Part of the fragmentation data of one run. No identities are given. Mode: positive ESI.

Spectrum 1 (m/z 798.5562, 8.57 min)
119.880,4
135.081,5
147.118,7
149.121,4
161.133,4
171.113,4
175.111,4
184.073,100
185.075,6
186.089,4
187.119,4
199.143,4
201.162,5
223.144,4
225.113,4
226.951,5
250.916,4
279.913,4
283.202,7
288.928,4
291.226,3
304.912,5
333.234,12
335.243,4
338.158,4
338.930,4
361.262,4
375.848,4
388.845,4
388.884,4
393.213,4
437.342,4
458.284,5
491.349,5
639.785,4
670.256,4

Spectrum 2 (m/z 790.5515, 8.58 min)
104.105,6
125.002,4
170.193,5
184.073,100
184.163,7
185.074,8
226.965,6
244.980,6
294.934,4
310.921,6
327.224,5
337.156,4
378.923,4
390.322,4
410.486,4
413.172,5
420.910,6
431.303,6
446.895,6
461.357,4
499.771,7
519.266,4
526.840,5
534.068,5
587.197,4
588.432,5
607.488,4
616.854,4
648.427,6
679.791,4
731.457,4
731.527,7
787.332,4
787.555,5
788.494,4
790.556,18

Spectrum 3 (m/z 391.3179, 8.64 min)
91.055,8
105.072,10
109.063,9
109.099,8
123.082,19
125.107,6
133.097,8
137.092,8
149.020,8
149.134,7
153.055,8
163.113,8
165.129,6
178.150,7
179.055,7
179.143,100
180.146,32
181.881,6
193.159,13
195.175,7
218.866,7
234.115,7
251.130,8
261.226,7
263.164,7
304.238,6
308.133,7
311.169,9
319.179,6
331.295,8
335.251,8
359.295,11
360.297,7
389.242,7
389.285,6
391.319,18

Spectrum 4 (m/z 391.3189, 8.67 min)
95.084,9
111.082,10
123.043,14
123.079,56
123.120,11
133.109,11
135.118,11
136.117,14
147.118,11
149.100,12
151.072,11
153.127,14
163.110,12
168.938,13
177.127,10
178.985,13
179.007,9
179.142,100
179.169,10
180.143,13
181.156,15
192.148,13
193.158,10
194.159,12
247.103,9
247.191,13
271.212,12
275.234,11
317.287,9
331.298,9
335.262,23
341.283,10
349.278,10
359.296,15
389.293,10
391.321,13

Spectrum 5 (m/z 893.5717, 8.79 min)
175.963,37
184.074,32
216.924,22
226.953,42
242.870,31
242.926,26
256.122,35
268.961,28
294.939,57
299.069,35
308.888,27
312.973,22
340.967,35
359.226,31
362.924,33
369.211,25
386.240,29
394.932,26
404.909,31
445.361,25
467.266,21
487.225,24
488.891,24
582.860,24
591.003,29
595.705,23
618.838,22
621.226,24
659.516,22
674.772,38
729.597,32
817.593,23
833.524,25
838.547,24
889.505,29
893.568,100

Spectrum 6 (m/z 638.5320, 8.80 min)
107.964,10
109.067,15
115.075,12
135.118,15
145.100,13
149.126,12
151.147,23
157.157,12
158.961,9
171.066,14
172.093,11
175.146,10
205.800,10
223.147,11
233.913,9
243.935,10
286.120,13
286.288,11
289.151,9
293.867,11
295.192,20
296.192,10
300.902,9
305.257,12
316.850,12
331.044,11
340.357,9
354.268,15
422.840,15
458.830,9
514.886,13
527.370,9
553.222,9
599.432,9
636.387,10
638.531,100

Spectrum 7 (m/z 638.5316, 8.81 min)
95.081,7
141.096,7
145.110,10
151.147,11
175.145,9
176.145,11
185.086,8
193.163,10
200.950,9
211.171,7
221.151,7
221.171,7
226.951,9
239.123,8
243.938,7
249.119,8
249.264,7
279.231,8
295.191,22
295.234,9
306.215,7
311.928,7
351.901,7
352.835,12
389.878,10
391.322,8
464.929,7
481.557,7
488.918,7
498.838,10
523.256,8
577.286,8
578.037,10
606.376,7
636.412,8
638.536,100

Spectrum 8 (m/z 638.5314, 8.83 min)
95.100,10
109.100,12
123.118,6
133.100,7
137.134,7
150.139,7
151.146,27
152.150,8
155.177,8
158.961,8
171.061,9
175.148,13
176.143,7
179.103,9
184.885,7
193.151,8
194.168,12
200.947,6
211.170,8
216.930,7
223.102,8
267.268,15
295.191,13
306.211,7
316.188,9
322.136,6
354.263,9
363.296,9
381.211,7
387.262,6
394.304,7
437.892,6
451.963,6
454.356,6
635.419,6
638.534,100

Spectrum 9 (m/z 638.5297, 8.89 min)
121.097,16
145.102,19
151.153,24
184.077,29
193.159,24
194.158,18
205.075,20
211.165,24
216.927,16
226.947,29
251.158,14
262.921,16
280.116,14
283.152,17
295.183,19
296.205,15
296.863,13
297.203,14
297.251,11
298.209,15
302.922,14
322.279,23
329.673,10
330.860,13
330.903,16
341.147,19
353.306,25
364.910,14
377.830,14
505.433,21
545.590,13
547.582,19
567.249,11
578.199,13
636.281,12
638.532,100

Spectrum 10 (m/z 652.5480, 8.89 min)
144.104,9
149.058,8
158.958,6
163.147,8
165.129,7
165.160,14
174.956,8
189.170,9
190.170,7
195.033,7
207.178,9
212.216,6
226.951,8
237.178,8
242.929,8
244.974,7
267.268,12
268.272,7
292.916,7
299.816,7
310.204,6
311.920,6
339.249,6
341.246,6
343.050,6
367.320,9
396.323,8
397.317,8
401.823,7
425.155,7
433.252,8
466.814,6
511.419,6
530.487,6
650.526,7
652.551,100

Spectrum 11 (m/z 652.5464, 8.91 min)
97.068,13
111.119,10
115.070,10
121.105,8
125.129,9
165.167,17
199.092,10
200.944,8
207.175,9
213.110,7
226.951,14
241.136,11
243.937,8
285.278,10
294.871,8
303.296,9
309.129,11
309.208,25
316.868,10
322.129,8
348.883,10
367.324,10
368.278,10
370.159,8
385.239,8
397.310,7
407.295,9
468.759,8
473.827,10
483.357,10
517.413,9
519.320,7
552.380,8
591.438,7
650.523,8
652.550,100

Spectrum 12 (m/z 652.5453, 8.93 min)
153.050,8
157.047,8
167.073,10
171.071,7
190.166,6
207.172,14
209.073,6
213.118,10
226.946,9
227.127,7
233.195,6
235.129,7
243.938,7
281.109,7
295.178,6
310.937,9
311.021,8
311.927,6
326.124,10
364.256,9
368.280,11
380.022,7
383.187,10
396.293,6
397.316,8
403.872,6
411.285,7
442.141,7
492.324,8
530.491,6
612.437,6
613.364,8
640.237,8
649.435,6
650.510,7
652.549,100

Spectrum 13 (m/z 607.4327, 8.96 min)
107.080,22
117.071,19
119.047,22
119.085,32
133.103,20
135.114,36
143.090,37
147.119,31
155.074,30
171.124,29
173.128,39
175.146,54
177.130,20
185.129,36
187.150,29
223.141,21
229.197,27
231.230,20
240.194,22
257.195,36
259.203,27
281.216,21
297.216,20
321.889,22
331.220,36
332.232,21
333.238,36
334.240,36
351.246,22
365.267,22
377.240,22
516.388,22
579.443,23
589.418,20
605.361,21
607.435,100

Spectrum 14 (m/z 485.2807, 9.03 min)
173.013,12
179.185,15
183.117,8
205.013,9
212.959,10
239.123,16
240.130,8
301.870,7
332.165,7
349.192,10
351.222,10
385.274,71
386.274,37
387.293,13
413.003,5
414.342,9
417.296,100
418.298,43
418.737,5
419.321,11
420.911,10
482.462,12
483.363,6

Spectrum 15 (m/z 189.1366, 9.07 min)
94.070,12
117.058,20
118.965,10
130.056,14
134.097,100
148.111,10
149.119,64
150.121,14
150.173,7
160.117,13
174.120,14
175.140,9

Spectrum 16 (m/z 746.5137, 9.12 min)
132.098,5
132.987,6
190.919,6
200.952,14
209.082,6
218.913,9
226.953,7
277.133,6
280.889,5
291.871,5
321.893,11
322.890,7
330.903,5
336.924,9
360.891,6
371.217,7
374.160,8
385.235,6
394.299,6
395.207,9
407.870,5
427.872,5
447.283,6
453.165,5
456.841,5
457.879,5
465.212,7
518.383,7
540.883,5
555.429,5
660.825,7
666.521,5
682.601,6
697.458,7
743.466,5
746.518,100

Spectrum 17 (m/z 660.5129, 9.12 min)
95.086,7
96.087,7
123.116,9
129.988,6
200.957,6
232.082,6
237.921,7
245.231,7
262.252,47
263.258,18
264.270,6
280.262,24
280.306,9
283.259,7
292.198,7
327.826,6
335.316,7
341.150,7
390.873,7
393.296,6
404.941,6
417.276,6
429.351,6
500.481,64
501.484,19
502.496,14
502.551,6
517.884,6
518.492,100
518.559,12
519.492,70
520.488,21
547.154,6
598.444,7
599.467,11
603.610,6

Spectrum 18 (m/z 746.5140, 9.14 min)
118.092,11
184.085,11
200.951,23
205.073,12
226.950,13
231.031,11
238.993,6
268.942,13
279.148,13
294.949,8
309.248,7
336.932,33
336.969,4
351.222,9
362.924,10
369.899,11
382.206,6
390.896,6
391.317,10
393.344,11
404.907,8
408.256,7
409.207,9
430.927,8
454.343,10
514.913,9
544.044,8
545.312,12
603.444,10
654.431,6
654.466,9
658.510,10
700.747,6
704.762,7
743.477,7
746.519,100

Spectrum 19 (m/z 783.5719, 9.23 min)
109.117,3
125.003,3
158.961,3
184.075,14
185.074,7
191.033,3
219.102,3
243.942,3
281.175,3
291.892,3
301.137,4
303.890,3
310.927,3
355.923,2
359.906,3
390.327,3
393.155,3
393.297,100
393.363,2
393.930,3
394.300,18
395.300,3
410.268,3
413.267,76
414.272,21
415.270,4
415.328,3
431.267,3
443.312,2
446.892,3
495.302,3
662.839,3
685.924,4
764.555,7
765.519,3
765.555,3

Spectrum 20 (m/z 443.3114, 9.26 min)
105.072,10
106.972,11
125.096,11
129.989,14
189.002,13
204.148,11
215.105,8
218.110,10
219.889,10
222.170,10
242.846,15
244.881,10
262.077,8
277.173,9
305.168,10
310.205,8
316.097,8
318.131,8
339.858,7
349.267,9
367.195,8
376.366,12
386.874,11
387.172,9
389.299,43
390.325,14
391.200,10
392.701,7
394.213,8
403.346,10
411.286,100
412.289,37
413.298,30
440.516,15
441.306,10
443.313,79

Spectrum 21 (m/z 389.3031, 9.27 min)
93.068,11
95.048,12
101.056,12
119.087,12
121.012,12
123.079,73
123.111,16
131.087,14
133.065,11
135.083,25
149.023,62
149.094,20
150.025,13
159.114,13
160.130,13
162.141,14
165.132,13
167.040,12
173.126,12
177.131,14
179.144,100
180.148,16
181.154,13
183.117,12
184.891,17
193.159,13
225.179,12
240.183,15
261.227,12
269.242,13
299.131,12
307.229,14
329.272,12
333.240,18
334.246,14
335.270,17

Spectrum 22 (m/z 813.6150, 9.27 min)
158.961,5
184.074,7
184.096,6
185.086,6
200.955,5
226.955,8
231.028,6
235.127,4
255.152,5
265.964,5
336.931,14
393.286,13
394.296,9
399.204,5
404.911,7
411.292,7
413.285,9
441.335,5
443.313,100
444.314,22
445.313,10
446.930,5
466.218,5
475.832,5
484.230,5
488.883,4
540.885,4
572.772,4
577.325,5
593.823,5
609.812,5
623.292,5
633.745,5
692.847,6
702.862,5
753.868,4

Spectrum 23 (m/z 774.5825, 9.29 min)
106.109,5
179.105,5
200.951,7
226.947,5
228.963,8
245.152,7
264.926,5
287.073,5
294.936,7
296.150,5
298.955,7
334.191,5
334.905,6
335.265,5
352.899,6
357.275,6
368.810,5
383.285,5
385.224,6
393.292,8
400.277,6
413.273,11
414.260,6
435.804,6
436.876,7
472.382,9
489.327,6
505.370,5
518.351,5
522.874,6
607.395,7
647.490,6
704.498,6
742.474,8
772.559,5
774.589,100

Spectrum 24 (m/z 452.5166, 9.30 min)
158.966,6
180.972,3
184.894,15
204.882,3
229.271,6
236.015,8
259.080,10
301.151,5
339.165,5
352.226,5
382.300,3
389.222,8
408.457,4
412.186,5
413.275,7
449.727,4
450.289,7
450.373,4
452.522,100

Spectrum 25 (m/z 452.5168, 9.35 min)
158.961,6
179.140,8
184.896,7
186.015,8
189.013,8
216.994,11
223.096,6
256.160,12
256.291,8
259.038,6
301.137,6
307.176,5
361.235,4
371.160,10
409.668,4
413.275,12
413.468,3
416.317,8
436.306,7
450.259,6
452.516,100

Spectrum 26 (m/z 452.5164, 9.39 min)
96.079,7
120.986,7
150.151,7
182.152,9
184.888,9
185.880,7
189.016,10
197.011,4
238.010,3
242.855,7
250.050,6
255.159,5
274.070,5
283.139,8
284.171,6
287.128,6
317.183,6
351.233,6
364.253,8
371.168,4
378.399,9
382.152,7
385.193,10
385.271,5
392.417,8
413.274,6
422.398,5
436.411,4
449.453,3
450.361,5
452.515,100

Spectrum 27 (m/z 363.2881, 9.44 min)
90.973,42
103.050,34
109.102,32
119.095,43
123.080,39
131.080,38
135.081,25
149.095,25
158.966,39
161.126,36
177.129,22
179.144,58
205.167,100
205.221,11
215.186,27
226.947,27
232.082,30
265.215,32
271.248,27
275.202,29
304.170,26
307.222,57
345.269,37
361.251,18

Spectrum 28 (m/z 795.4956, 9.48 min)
161.113,14
179.100,9
184.072,46
226.952,30
234.898,12
243.944,11
319.246,14
320.864,13
336.925,17
342.899,11
365.237,10
385.227,17
390.845,10
406.324,10
418.892,16
421.343,9
422.881,12
435.837,12
453.889,10
456.345,12
457.343,8
458.868,15
467.558,12
473.819,9
505.854,8
517.273,14
518.276,13
519.289,15
520.278,12
532.951,8
624.862,10
687.430,12
747.835,11
757.784,14
792.596,9
795.503,100

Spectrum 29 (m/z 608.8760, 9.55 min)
107.964,18
158.958,16
200.952,100
201.958,14
217.188,12
218.966,14
221.121,17
226.943,26
233.196,13
240.895,13
252.874,12
254.891,13
263.186,12
268.945,16
274.103,12
277.892,16
280.899,18
283.266,10
302.842,16
303.026,11
320.880,13
333.918,16
336.889,12
336.933,14
338.765,14
363.292,12
367.179,11
393.300,14
404.901,15
408.018,11
419.319,15
432.900,14
441.313,11
473.268,13
492.236,12
605.396,15

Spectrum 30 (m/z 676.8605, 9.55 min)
128.951,14
139.073,11
158.968,13
177.110,11
200.953,100
201.971,16
226.950,14
227.953,9
253.042,9
263.128,12
270.952,12
308.986,11
317.910,9
318.880,10
336.881,8
336.926,24
341.216,10
388.833,11
392.211,8
402.857,6
404.913,14
408.392,8
413.213,6
421.216,10
434.396,8
443.247,12
466.530,11
471.228,12
474.833,12
475.349,12
487.396,16
507.802,12
538.548,10
554.219,7
607.478,11
624.753,10

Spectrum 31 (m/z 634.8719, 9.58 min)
90.979,16
158.963,17
209.076,12
215.099,12
216.918,16
226.949,100
294.864,14
294.935,16
296.908,10
300.078,14
302.918,11
358.868,9
362.883,13
362.928,15
363.084,13
384.220,16
392.846,18
393.296,10
393.391,8
393.423,8
394.228,15
404.905,12
437.854,12
441.966,9
445.319,14
451.184,15
466.539,12
470.330,10
480.872,11
481.362,13
509.257,13
519.203,11
559.455,15
621.395,6
631.451,28
632.459,8

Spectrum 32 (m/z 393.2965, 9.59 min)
95.050,12
109.063,10
109.100,12
110.065,14
119.087,12
123.080,24
135.112,12
147.116,9
149.021,13
158.971,13
167.140,9
173.021,9
175.148,10
176.145,10
178.161,13
179.143,100
180.145,18
184.072,14
190.925,8
193.159,13
195.131,12
213.113,14
258.081,10
261.215,13
263.164,14
281.147,6
303.224,12
307.205,5
317.283,9
318.294,10
335.259,14
359.289,12
361.308,8
372.323,9
375.398,8
391.318,13

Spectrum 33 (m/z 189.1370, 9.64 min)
117.962,6
120.077,5
120.966,9
128.960,6
130.911,8
131.075,3
132.075,9
134.094,100
136.094,4
146.096,8
148.110,18
149.120,55
150.123,9
159.092,10
160.121,10
170.073,8
172.104,7
173.104,8
173.131,7
175.119,8
177.142,6

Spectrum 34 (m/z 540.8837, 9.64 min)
135.005,11
139.035,16
200.952,100
201.957,16
226.949,32
229.228,6
252.874,8
253.881,12
254.875,7
264.923,9
268.942,19
270.979,12
282.329,8
332.832,18
336.933,11
351.177,16
359.800,7
373.310,9
378.902,17
385.169,20
405.154,11
444.253,15
473.321,14
491.963,5
538.585,13
539.343,10

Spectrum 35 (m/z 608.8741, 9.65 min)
111.081,8
133.980,10
158.961,14
200.951,100
201.957,9
226.950,19
252.879,12
252.902,12
268.942,9
270.985,8
272.117,5
283.269,7
302.988,7
327.228,14
329.240,6
336.924,11
337.850,6
337.927,12
378.922,15
379.205,12
393.300,12
394.295,8
404.893,6
431.353,12
466.531,6
467.541,6
470.312,6
481.369,4
506.937,4
517.083,9
523.356,8
540.351,11
544.471,6
547.475,9
551.342,7
607.332,8

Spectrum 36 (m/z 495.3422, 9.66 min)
109.101,5
112.013,4
128.956,5
132.996,5
158.964,8
174.956,4
205.198,2
207.027,2
226.952,11
244.931,2
318.202,5
359.302,4
371.160,4
393.174,3
407.155,4
421.254,4
435.239,3
455.303,5
457.331,5
486.834,3
490.398,3
492.548,8
493.213,2
493.315,4
493.544,10
495.344,100

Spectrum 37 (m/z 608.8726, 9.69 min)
184.883,9
200.952,100
203.103,9
226.955,10
235.133,10
239.095,11
252.872,16
268.935,13
270.972,12
271.048,12
314.340,9
317.205,12
322.887,10
336.922,27
337.847,9
341.158,12
342.899,10
353.284,11
363.292,14
379.926,11
387.160,10
391.231,13
405.302,14
441.305,17
446.908,10
447.893,9
454.865,10
476.404,10
478.858,11
495.376,9
508.440,11
533.186,8
537.422,13
549.302,9
570.801,11
606.376,14

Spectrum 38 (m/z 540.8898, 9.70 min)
121.095,11
135.005,6
158.973,11
180.958,9
183.106,12
200.905,10
200.952,100
216.918,11
222.119,11
226.954,12
251.136,13
252.890,7
268.942,7
270.971,9
330.154,8
393.288,9
396.115,5
399.350,4
405.133,4
441.209,6
484.203,3
503.484,9
507.309,10
520.573,4
522.318,8
538.604,5
539.362,7

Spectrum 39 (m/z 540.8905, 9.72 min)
125.134,17
135.005,23
143.027,16
158.964,15
174.953,11
184.885,29
200.952,100
224.883,18
259.128,19
261.221,12
268.945,11
276.944,16
290.228,12
294.857,17
297.035,14
320.862,17
325.190,12
357.253,19
360.861,16
401.812,9
413.270,11
425.139,13
459.282,13
474.300,15
504.320,15
507.292,16
513.366,10
538.696,5
538.909,7

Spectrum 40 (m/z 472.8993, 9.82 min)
121.104,48
123.041,37
128.949,52
132.985,57
134.998,49
158.963,55
163.143,59
172.961,53
175.156,51
177.163,57
184.884,54
194.112,49
200.951,69
205.167,40
207.176,44
217.082,33
217.156,37
233.196,35
252.033,39
255.094,52
267.069,21
268.952,62
277.146,34
277.216,41
305.244,55
310.927,26
337.858,28
349.144,20
371.160,43
403.245,39
413.209,36
438.792,57
458.355,23
465.328,21
467.559,23
471.333,100

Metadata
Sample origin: Acropora yongei
Acquired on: maXis
Study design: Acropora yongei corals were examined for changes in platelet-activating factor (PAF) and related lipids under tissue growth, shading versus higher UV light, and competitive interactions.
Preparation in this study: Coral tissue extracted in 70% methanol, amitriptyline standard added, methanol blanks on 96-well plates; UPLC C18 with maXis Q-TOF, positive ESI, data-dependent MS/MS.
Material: coral tissue extract
Method: C18 UPLC, positive ESI, maXis Q-TOF
Extract: 70% methanol
Project: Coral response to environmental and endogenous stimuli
